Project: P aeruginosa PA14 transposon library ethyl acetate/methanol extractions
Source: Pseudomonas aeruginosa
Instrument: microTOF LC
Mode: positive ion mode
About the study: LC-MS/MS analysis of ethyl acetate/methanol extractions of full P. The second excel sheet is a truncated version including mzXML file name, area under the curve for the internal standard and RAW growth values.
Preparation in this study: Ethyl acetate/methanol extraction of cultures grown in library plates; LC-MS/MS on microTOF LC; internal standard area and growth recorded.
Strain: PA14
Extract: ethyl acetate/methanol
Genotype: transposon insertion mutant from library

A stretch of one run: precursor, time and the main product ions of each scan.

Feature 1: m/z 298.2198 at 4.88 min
298.2162:100 296.1971:7 210.0893:3 199.0978:2 198.0938:5 196.0784:3 186.0894:10 185.0835:11 184.0737:26 183.0698:3 175.0587:3 173.0800:13 172.0777:36 168.0835:6 160.0720:6 159.0691:45 145.0544:3 130.0671:3

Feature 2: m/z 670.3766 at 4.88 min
555.2300:13 537.2228:20 527.3195:47 503.2518:19 409.1706:17 391.1624:17 382.2672:18 381.2577:73 333.1187:25 315.1049:100 288.1198:12 245.0313:18 221.0977:15 213.0777:17 180.0507:12 159.0701:12 153.1179:13 135.1117:16

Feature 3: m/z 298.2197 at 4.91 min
298.2176:100 296.1986:4 261.1598:2 243.1520:2 214.1213:2 198.0942:4 186.0846:7 185.0820:24 184.0753:28 183.0654:3 175.0566:2 173.0807:5 172.0736:30 168.0790:3 160.0711:6 159.0674:26 158.0589:2 146.0591:3

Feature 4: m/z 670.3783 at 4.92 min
527.3232:37 503.2468:24 409.1717:39 381.2644:100 373.1451:25 331.1455:21 317.1289:17 315.1083:70 287.1255:16 263.1207:16 211.1280:25 203.0218:16 185.0117:37 182.9964:17 171.1361:26 158.9979:15 153.1329:36 129.0493:15

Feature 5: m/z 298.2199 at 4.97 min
298.2178:100 296.1911:1 199.0973:2 198.0939:9 186.0891:7 185.0824:21 184.0759:53 173.0806:6 172.0767:24 168.0818:5 160.0760:5 159.0687:33 146.0564:1

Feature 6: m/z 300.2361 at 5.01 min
300.2333:100 298.2178:43 198.0891:2 186.0896:4 185.0819:13 184.0756:18 173.0824:3 172.0762:16 168.0809:2 160.0711:3 159.0687:26 158.0609:1

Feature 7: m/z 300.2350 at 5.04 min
300.2328:100 298.2165:32 199.0951:1 198.0863:1 186.0885:4 185.0818:7 184.0753:16 175.0653:2 174.0884:1 173.0826:4 172.0764:15 168.0816:2 160.0738:3 159.0693:25 158.0644:1 145.0518:1 120.0416:1

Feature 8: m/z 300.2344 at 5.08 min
300.2323:100 298.2174:46 270.2195:1 214.1097:2 210.0925:2 200.0748:2 188.2350:2 187.0977:4 186.0902:3 185.0849:10 184.0740:16 175.0646:3 174.0884:1 173.0793:5 172.0757:11 168.0810:3 160.0712:3 159.0674:18

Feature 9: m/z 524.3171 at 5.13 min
466.2761:14 433.2437:14 410.1818:14 382.2725:16 381.2591:100 378.1957:18 357.1886:80 264.0413:14 263.0492:19 227.0994:15 223.0925:14 221.1166:13 211.1302:98 187.0592:21 185.0108:19 171.1433:38 153.1281:88 93.0737:14

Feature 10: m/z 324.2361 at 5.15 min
324.2333:100 286.1754:2 256.1671:3 224.1059:4 212.1018:3 210.0882:5 200.1074:2 199.0970:7 198.0895:28 186.0875:3 185.0838:7 184.0770:19 173.0805:6 172.0777:31 168.0788:5 160.0719:7 159.0687:32 82.0687:2

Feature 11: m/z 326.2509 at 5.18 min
326.2484:100 324.2328:54 284.2371:2 214.1180:4 212.1089:3 199.0980:9 198.0918:21 196.0774:3 186.0919:8 185.0823:6 184.0751:17 183.0737:9 173.0813:14 172.0761:51 162.0493:3 160.0751:5 159.0674:24 146.0240:3

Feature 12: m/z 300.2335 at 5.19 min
300.2324:100 298.2199:41 244.2107:3 198.0877:3 191.0240:3 188.0653:4 186.0917:5 185.0818:10 184.0766:29 175.0614:8 174.0883:3 173.0831:9 172.0763:21 170.0915:3 159.0677:17 146.0591:4 144.0784:3 134.0636:3

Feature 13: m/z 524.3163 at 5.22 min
415.2379:11 409.1754:23 391.1589:10 385.1942:11 381.2591:100 357.1892:62 305.1248:22 281.1298:10 263.1189:12 263.0375:20 245.0291:22 211.1282:81 203.0202:13 187.0538:44 172.1382:13 169.0428:14 153.1275:63 144.0017:10

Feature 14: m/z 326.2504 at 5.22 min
326.2472:100 324.2340:30 247.1377:3 200.1062:5 199.0973:4 198.0936:24 190.0286:5 186.0896:4 185.0815:9 184.0747:9 181.0441:4 174.0448:4 173.0819:10 172.0732:24 161.0738:3 160.0771:4 159.0646:14 120.0413:3

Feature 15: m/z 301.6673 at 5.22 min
299.2170:55 263.0996:16 217.0878:15 201.0541:17 199.0617:17 198.9628:19 186.0867:27 185.0801:29 177.0356:16 175.0660:55 173.0803:22 172.0762:37 160.0729:17 159.0661:100 146.0576:19 131.9724:23 115.9976:14 81.0671:16

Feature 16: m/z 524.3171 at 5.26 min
391.1630:10 381.2610:98 358.1890:10 357.1877:100 331.1447:10 329.1343:10 323.1317:10 317.1292:9 305.1287:12 263.1151:31 245.1075:24 245.0361:9 211.1322:48 189.1432:13 187.0575:11 171.1393:9 153.1288:31 135.1115:9

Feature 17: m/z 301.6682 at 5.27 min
299.2235:17 288.1955:24 267.0016:33 243.0910:34 227.0995:24 200.0884:30 189.0205:20 188.0703:16 186.0788:15 185.0615:25 176.0617:19 175.0614:32 173.0779:27 172.0741:54 165.0092:29 161.0701:26 159.0651:100 90.9462:26

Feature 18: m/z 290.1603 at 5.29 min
288.1952:100 287.1841:3 263.1315:2 245.1081:9 221.0672:3 219.1785:3 214.1123:2 193.0382:3 189.0680:4 188.0714:7 176.0720:2 175.0627:20 174.0550:2 163.0585:2 162.0589:5 147.0690:4 130.0657:2 107.0343:2

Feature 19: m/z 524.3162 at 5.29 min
415.2444:20 409.1696:13 381.2600:57 357.1879:100 331.1423:12 317.1291:14 263.1275:14 263.0444:15 245.1047:10 242.1536:10 221.1078:8 219.0181:11 211.1309:77 187.0556:21 185.0091:13 171.1322:16 153.1288:29 85.0286:10

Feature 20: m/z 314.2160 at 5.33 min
314.2130:100 312.1957:14 263.1139:9 245.1045:21 228.1095:9 227.0944:11 221.1054:8 209.0867:10 202.0862:11 200.0706:7 189.0536:9 175.0631:29 174.0569:27 171.0386:6 159.0698:30 147.0623:8 98.9755:12 71.0506:6

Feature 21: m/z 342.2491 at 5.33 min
342.2456:100 340.2039:9 324.2290:20 288.1526:8 228.1288:21 201.0726:7 199.0955:10 186.0689:8 184.1192:15 177.0359:10 176.0727:7 173.0807:7 171.0522:12 162.0587:8 159.0703:25 158.0590:7 156.0460:9 130.0684:11

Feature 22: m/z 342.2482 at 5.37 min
340.2272:48 326.2417:64 324.2292:66 245.0980:48 244.1275:48 228.1479:60 212.1113:52 200.0975:58 198.0962:50 184.0630:44 183.0567:44 176.0703:58 172.0924:64 160.0727:64 159.0682:100 158.0641:98 147.0699:48 118.0664:60

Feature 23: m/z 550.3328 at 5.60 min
506.3571:23 407.2736:100 379.1558:18 373.1551:18 357.1879:69 349.1495:21 335.1317:20 305.1209:40 260.1613:16 248.1207:19 237.1305:25 211.1295:36 195.1066:19 171.1404:34 153.0111:18 147.0621:21 119.0939:21 71.0505:18

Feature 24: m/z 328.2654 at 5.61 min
328.2609:100 326.2495:45 289.1242:13 277.0833:9 273.1398:9 271.1249:13 257.0656:11 253.1258:9 214.0837:10 192.0259:10 190.0383:18 187.0800:10 185.0830:15 184.0769:31 172.0735:65 159.0685:41 149.0942:9 120.0274:14

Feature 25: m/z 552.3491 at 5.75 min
409.2846:77 407.2680:36 395.1790:18 357.1829:87 351.1460:17 326.1379:16 239.1697:31 212.1298:16 211.1286:100 202.0497:17 198.0918:16 191.0062:16 189.1432:15 187.0518:18 185.0109:26 177.0018:18 171.1404:30 153.1283:20

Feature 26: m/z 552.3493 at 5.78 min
410.3009:12 409.2885:57 409.1704:13 385.2236:14 357.1866:100 313.1199:13 299.0741:13 295.1627:13 263.0447:15 245.0362:17 239.1637:20 211.1319:62 203.0204:12 187.0598:19 181.1542:14 171.1351:13 163.1477:21 85.0312:18

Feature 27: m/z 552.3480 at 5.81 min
409.2886:92 409.1666:14 391.1599:13 385.2173:21 357.1863:100 329.1277:8 315.1438:9 281.1561:9 245.0339:12 239.1682:11 211.1299:56 187.0592:15 181.1596:13 169.0461:12 158.9978:13 153.1266:8 98.9714:8 85.0284:24

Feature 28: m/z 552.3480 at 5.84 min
537.3488:19 535.3174:24 409.2878:100 400.1871:22 385.2164:47 357.1900:96 308.1813:19 239.1629:34 211.1264:86 187.0539:40 185.0170:23 181.1673:18 171.1404:64 169.0538:20 163.1500:20 153.1335:29 135.1176:18 130.0537:22

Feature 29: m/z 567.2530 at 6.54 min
530.5061:11 351.3448:9 347.2112:8 295.0657:30 294.0583:100 284.2973:28 265.2485:22 258.1503:9 247.2382:16 186.0702:8 183.0653:8 181.1558:8 167.1449:15 165.1976:10 157.1306:8 135.1177:9 123.1069:10 85.0987:8

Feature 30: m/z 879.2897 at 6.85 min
566.4341:3 560.8652:4 521.4233:3 519.0743:4 474.0981:9 473.1021:61 472.1015:29 471.1056:100 400.3159:4 396.1565:3 311.0423:3 288.0390:3 286.0346:8 198.9815:3 173.1113:5 172.1152:29 147.0008:4 116.0618:7

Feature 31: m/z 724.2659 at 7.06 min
688.2034:5 687.2065:6 686.2409:18 685.2315:37 684.2368:35 683.2355:100 670.2028:5 669.2089:5 668.1953:5 667.1967:10 549.2253:4 415.1092:7 399.0786:7 369.0667:4 359.0497:7 351.0560:6 349.0733:6 241.1921:5

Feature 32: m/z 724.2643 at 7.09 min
686.2402:16 685.2277:46 684.2372:29 683.2325:100 669.2006:7 667.2014:9 627.1711:6 479.0432:3 433.1234:4 417.1190:3 415.0966:4 400.0741:3 399.0751:8 377.0507:3 361.0480:6 359.0459:6 279.1182:5 223.0459:3

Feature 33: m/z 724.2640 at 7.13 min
686.2350:13 685.2312:45 684.2369:39 683.2322:100 669.1920:5 668.2034:5 667.2006:10 549.2117:4 433.1129:5 417.0999:5 415.1117:6 403.1184:3 401.0819:3 399.0819:5 381.0788:4 359.0456:7 241.1928:4 226.9468:3

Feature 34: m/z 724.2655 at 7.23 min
687.2154:6 686.4442:6 686.2319:19 685.4111:10 685.2235:32 684.2297:46 683.2334:100 669.1934:9 668.2133:6 667.2078:20 629.1566:6 600.6879:5 493.1332:6 416.1150:8 415.1113:13 385.2642:7 359.0415:11 335.4112:6

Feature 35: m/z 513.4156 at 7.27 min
511.3158:27 511.1168:22 510.3113:48 459.4457:32 419.3847:47 395.2411:52 347.3763:32 294.9317:53 288.1946:47 286.1747:100 230.2121:42 200.0787:38 183.0820:55 172.1169:45 85.0984:58

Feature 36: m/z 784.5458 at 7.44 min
663.5670:3 608.4001:2 607.3882:8 585.3033:3 552.3261:5 551.3257:5 495.2592:9 410.7992:4 307.1060:3 270.1755:3 185.1137:3 124.0876:14 123.0967:24 122.0966:100 107.0729:3

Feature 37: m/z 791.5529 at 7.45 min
685.4055:10 609.3710:11 553.3224:6 551.3470:4 363.1973:4 133.0722:7 131.1627:9 130.1586:73 130.1025:12 129.1004:100 124.0826:14 122.0955:8

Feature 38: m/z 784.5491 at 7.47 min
664.5133:3 663.4381:3 608.3903:3 607.3819:9 551.3253:5 496.2660:2 495.2548:6 452.2873:2 440.1826:3 365.3763:2 124.0866:15 123.0931:18 122.0970:100 118.0887:3

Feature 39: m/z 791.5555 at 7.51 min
685.4261:14 665.4526:4 553.3467:5 551.3172:5 460.7994:5 440.2083:5 439.2069:5 251.2930:6 131.1679:5 130.1583:54 129.9857:4 129.1023:100 128.1126:8 124.0926:5 122.0960:4

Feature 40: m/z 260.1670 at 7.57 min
258.2832:27 216.1310:20 200.1153:28 189.0793:30 175.0640:100 162.0546:25 149.0553:23 148.0764:53 147.0681:43 146.0743:29

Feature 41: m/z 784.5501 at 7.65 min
746.2783:5 664.4386:5 663.4592:6 607.4026:5 553.4337:7 551.3310:11 495.2480:7 439.1994:6 286.1769:5 124.0843:28 123.0943:22 122.0978:100

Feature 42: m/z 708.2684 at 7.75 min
685.2539:8 670.2401:14 669.2353:59 668.2432:26 667.2441:100 653.2206:7 652.2239:6 651.2171:12 611.1757:4 595.1321:6 477.1661:4 439.1988:5 433.1189:9 417.1153:9 415.1061:4 383.0980:4 315.0575:4 299.0311:5

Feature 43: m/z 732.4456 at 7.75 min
732.4469:67 730.4509:10 714.4455:10 703.6714:13 689.4461:10 688.4407:33 621.3344:16 620.3248:12 602.4456:10 526.2797:100 470.2139:12 427.1795:11 426.1920:12 403.2186:15 370.1253:16 329.2216:14 279.1162:16 241.1544:11

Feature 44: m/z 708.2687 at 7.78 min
685.2605:11 670.2401:22 669.2404:46 668.2438:39 667.2406:100 653.2093:6 652.2164:9 651.2156:27 479.0865:6 477.1617:8 463.0664:7 433.1212:17 383.0851:12 335.0609:7 333.0582:9 317.0414:16 301.0265:6 299.0239:15

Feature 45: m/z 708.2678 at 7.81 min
705.5275:12 687.2605:9 670.2411:16 669.2338:65 668.2413:32 667.2366:100 653.2013:15 651.2045:11 637.1590:8 477.1586:9 461.0619:10 443.2258:10 439.1941:9 401.1068:9 399.0732:9 383.0800:9 344.0950:10 301.0288:9

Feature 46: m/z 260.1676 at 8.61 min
198.0918:15 188.0666:13 186.0803:19 184.0844:14 176.0646:27 175.0620:100 172.0757:13 159.0670:49 147.0669:58 146.0597:40
